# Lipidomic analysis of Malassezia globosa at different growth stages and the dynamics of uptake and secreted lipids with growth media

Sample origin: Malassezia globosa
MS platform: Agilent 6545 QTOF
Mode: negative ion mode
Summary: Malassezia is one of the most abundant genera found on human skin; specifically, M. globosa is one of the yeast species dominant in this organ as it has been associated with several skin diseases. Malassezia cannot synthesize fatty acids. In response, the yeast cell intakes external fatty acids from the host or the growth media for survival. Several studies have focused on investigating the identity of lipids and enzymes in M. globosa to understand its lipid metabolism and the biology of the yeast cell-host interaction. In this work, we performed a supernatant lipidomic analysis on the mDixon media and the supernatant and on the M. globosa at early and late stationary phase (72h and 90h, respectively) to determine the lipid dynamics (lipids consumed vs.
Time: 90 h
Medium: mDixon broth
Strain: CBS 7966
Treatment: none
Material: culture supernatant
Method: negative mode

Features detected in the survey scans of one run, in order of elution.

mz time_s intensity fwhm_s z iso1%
684.523 531 1.1e3 4 1 68
139.007 531 1.4e3 2 - -
326.189 531 1.0e3 3 - -
299.029 531 9.1e2 5 - -
309.281 532 2.4e3 4 - -
297.047 532 9.2e2 3 - -
223.029 532 2.5e3 4 - -
465.343 532 1.1e3 2 - -
339.201 532 2.2e3 6 - -
239.060 532 2.2e3 4 - -
149.008 532 1.3e3 4 - -
314.081 533 1.1e3 3 - -
461.333 533 9.1e2 4 - -
313.080 533 1.9e3 4 - -
445.318 533 9.5e2 3 - -
255.234 534 9.6e2 5 - -
115.921 534 1.6e3 8 - -
489.321 534 1.2e3 12 - -
109.041 534 1.2e3 3 - -
457.298 534 1.0e3 6 - -
516.324 535 1.3e3 6 - -
489.312 536 1.1e3 12 - -
529.321 536 9.2e2 3 - -
805.985 536 1.3e3 4 - -
159.021 537 1.1e3 9 - -
559.330 538 1.1e3 6 - -
221.025 540 1.0e3 7 - -
177.017 540 1.1e3 4 - -
231.014 540 9.8e2 3 - -
206.016 540 9.3e2 3 - -
247.025 542 1.3e3 7 - -
116.025 542 9.9e2 6 - -
125.900 543 1.6e3 2 - -
119.025 543 1.2e3 2 - -
174.025 544 2.0e3 3 - -
104.997 544 1.1e3 3 - -
231.012 545 1.1e3 4 - -
123.902 545 1.6e3 7 - -
530.320 545 1.1e3 4 - -
128.002 545 1.1e3 1 - -
220.028 546 1.3e3 5 - -
263.035 546 9.6e2 16 - -
191.016 548 1.5e3 4 - -
235.023 548 1.2e3 5 - -
415.323 548 9.0e2 2 - -
249.022 549 2.3e3 4 - -
738.183 549 9.4e2 7 - -
207.010 550 1.5e3 2 - -
245.028 551 1.2e3 5 - -
128.999 551 1.2e3 17 - -
206.015 551 9.4e2 9 - -
784.172 551 1.2e3 12 - -
221.024 554 1.1e3 12 - -
785.172 554 9.7e2 8 - -
218.031 556 1.6e3 4 - -
737.183 557 1.0e3 17 - -
783.172 557 1.6e3 14 - -
109.042 558 1.2e3 1 - -
429.286 558 1.4e3 16 1 32
174.828 559 1.0e3 4 - -
782.175 559 1.0e3 13 - -
136.862 559 1.2e3 4 - -
669.513 561 1.1e3 5 - -
220.028 562 1.3e3 10 - -
104.998 562 1.3e3 3 - -
339.328 562 9.9e2 5 - -
160.009 562 9.3e2 16 - -
489.315 562 9.8e2 19 - -
231.013 565 1.0e3 17 - -
112.007 566 1.5e3 2 - -
104.997 566 1.3e3 4 - -
146.012 568 1.4e3 17 - -
191.016 569 1.5e3 8 - -
219.029 569 1.3e3 9 - -
805.987 569 1.0e3 4 - -
262.038 569 9.7e2 8 - -
182.988 570 1.3e3 3 - -
128.998 573 1.1e3 8 - -
170.833 573 2.0e3 21 - -
207.011 574 1.1e3 5 - -
221.009 574 1.1e3 6 - -
146.012 576 1.8e3 9 - -
687.542 577 2.0e3 4 - -
245.029 577 1.2e3 11 - -
218.929 577 1.1e3 12 - -
247.062 577 1.0e3 5 - -
174.023 579 2.1e3 2 - -
239.061 580 1.1e3 10 - -
161.004 581 1.1e3 10 - -
263.035 581 9.7e2 14 - -
192.015 582 9.6e2 10 - -
231.012 583 1.0e3 9 - -
185.010 584 1.0e3 12 - -
165.041 584 9.0e2 7 - -
107.025 585 1.2e3 3 - -
159.021 586 1.2e3 3 - -
160.007 586 9.6e2 2 - -
176.020 587 9.2e2 2 - -
489.315 588 9.2e2 6 - -
219.048 589 1.2e3 1 - -
